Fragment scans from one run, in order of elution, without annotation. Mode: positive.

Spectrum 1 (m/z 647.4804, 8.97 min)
99.080 : 7; 101.095 : 16; 115.075 : 16; 115.111 : 81; 117.091 : 100; 118.092 : 6; 157.121 : 7; 159.136 : 5; 173.153 : 98; 174.157 : 12; 175.133 : 98; 176.135 : 16; 231.195 : 30; 233.175 : 45; 291.217 : 21; 292.221 : 6; 349.258 : 18; 407.300 : 9; 425.313 : 6; 465.342 : 8; 523.387 : 6; 581.430 : 6

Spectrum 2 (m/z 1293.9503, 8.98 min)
115.112 : 34; 117.091 : 27; 173.153 : 100; 174.157 : 15; 175.134 : 13; 191.163 : 13; 231.197 : 33; 232.200 : 9; 233.173 : 14; 249.202 : 8; 289.207 : 7; 289.236 : 24; 290.248 : 6; 291.217 : 10; 307.250 : 11; 347.282 : 10; 348.282 : 6; 365.293 : 15; 423.335 : 12; 463.362 : 7; 481.370 : 6; 1293.958 : 33

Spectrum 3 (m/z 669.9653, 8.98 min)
81.030 : 11; 101.102 : 11; 115.110 : 18; 117.089 : 9; 173.153 : 40; 173.220 : 11; 175.135 : 8; 198.123 : 8; 233.177 : 9; 234.189 : 8; 255.155 : 9; 289.244 : 11; 297.202 : 8; 301.207 : 12; 313.204 : 8; 347.269 : 9; 505.363 : 9; 659.490 : 8; 666.985 : 12; 667.484 : 16; 668.033 : 9; 669.964 : 100

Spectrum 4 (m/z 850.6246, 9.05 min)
97.062 : 19; 99.074 : 15; 101.096 : 22; 115.072 : 21; 115.111 : 64; 117.091 : 90; 118.119 : 15; 159.137 : 18; 173.155 : 100; 174.153 : 26; 175.133 : 82; 176.137 : 23; 231.196 : 40; 233.177 : 63; 251.185 : 34; 289.237 : 15; 291.214 : 23; 309.225 : 18; 349.260 : 32; 367.265 : 23; 368.269 : 20; 425.310 : 15

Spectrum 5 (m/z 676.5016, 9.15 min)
99.081 : 7; 101.096 : 19; 115.074 : 16; 115.112 : 77; 116.117 : 8; 117.091 : 85; 118.093 : 9; 135.102 : 5; 157.123 : 5; 173.117 : 9; 173.154 : 100; 174.156 : 14; 175.133 : 75; 176.137 : 5; 231.160 : 6; 231.195 : 20; 233.175 : 53; 234.179 : 7; 251.185 : 6; 291.218 : 19; 349.260 : 11; 367.270 : 6

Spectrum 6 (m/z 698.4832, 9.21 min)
81.033 : 4; 101.098 : 4; 115.063 : 4; 115.111 : 16; 116.120 : 4; 117.091 : 4; 159.139 : 6; 173.154 : 31; 175.147 : 5; 214.160 : 4; 231.193 : 13; 272.203 : 4; 330.752 : 4; 371.250 : 5; 429.278 : 5; 447.290 : 5; 617.394 : 4; 621.453 : 4; 696.013 : 7; 696.465 : 4; 696.508 : 10; 698.487 : 100

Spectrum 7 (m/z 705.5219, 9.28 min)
99.081 : 14; 115.076 : 15; 115.111 : 39; 117.091 : 100; 117.120 : 9; 118.094 : 15; 159.136 : 14; 173.153 : 71; 173.204 : 11; 174.155 : 12; 175.132 : 70; 176.137 : 13; 191.165 : 8; 231.195 : 28; 233.174 : 68; 235.182 : 9; 289.235 : 16; 291.217 : 26; 349.253 : 11; 367.273 : 8; 407.298 : 12; 465.346 : 16

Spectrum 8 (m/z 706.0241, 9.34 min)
99.082 : 6; 101.096 : 14; 115.075 : 11; 115.112 : 48; 117.091 : 80; 118.094 : 9; 157.120 : 6; 159.136 : 7; 173.116 : 9; 173.154 : 100; 174.159 : 12; 175.134 : 63; 176.135 : 10; 231.196 : 14; 233.174 : 33; 234.176 : 6; 291.217 : 15; 309.229 : 8; 349.259 : 10; 350.263 : 5; 367.274 : 6; 465.340 : 6

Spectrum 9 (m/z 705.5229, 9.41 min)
101.096 : 20; 115.075 : 22; 115.111 : 52; 117.091 : 100; 118.094 : 7; 135.102 : 7; 173.116 : 8; 173.154 : 80; 174.157 : 12; 175.132 : 51; 231.160 : 5; 231.194 : 15; 233.175 : 40; 234.179 : 5; 291.215 : 14; 309.228 : 5; 349.257 : 12; 350.260 : 5; 367.270 : 9; 407.300 : 7; 465.347 : 7; 523.392 : 5

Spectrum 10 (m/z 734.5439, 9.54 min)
83.084 : 6; 101.095 : 16; 115.075 : 21; 115.112 : 81; 117.091 : 60; 118.093 : 6; 159.136 : 5; 173.153 : 100; 174.156 : 19; 175.133 : 55; 176.134 : 8; 189.145 : 10; 231.196 : 37; 233.175 : 38; 234.181 : 5; 289.235 : 7; 291.217 : 19; 349.258 : 13; 350.265 : 6; 407.293 : 8; 523.385 : 8; 582.425 : 6

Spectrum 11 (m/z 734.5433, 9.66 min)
101.094 : 11; 115.075 : 16; 115.112 : 49; 116.114 : 20; 117.091 : 100; 159.136 : 9; 173.153 : 96; 174.158 : 7; 175.131 : 68; 176.136 : 9; 177.148 : 7; 231.196 : 24; 233.174 : 41; 290.236 : 8; 291.215 : 16; 292.211 : 7; 349.253 : 10; 350.260 : 6; 407.301 : 11; 425.320 : 7; 484.351 : 6; 523.388 : 6

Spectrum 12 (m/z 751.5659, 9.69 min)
115.111 : 100; 117.145 : 25; 159.137 : 24; 173.152 : 89; 174.158 : 26; 175.133 : 26; 182.085 : 31; 185.137 : 29; 231.224 : 31; 233.178 : 21; 243.157 : 23; 269.713 : 31; 359.771 : 20; 387.231 : 28; 389.279 : 23; 429.299 : 21; 484.347 : 21; 488.348 : 21; 561.347 : 24; 619.469 : 28; 737.546 : 28; 745.523 : 27

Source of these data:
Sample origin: Homo sapiens
Instrument: maXis
This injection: time: Week 5; method: reverse phase C18, positive ESI, Maxis Impact II; clinical group: healthy; material: skin swab, armpit
Data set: Lululemon clothes study
Keywords: clothes, beauty
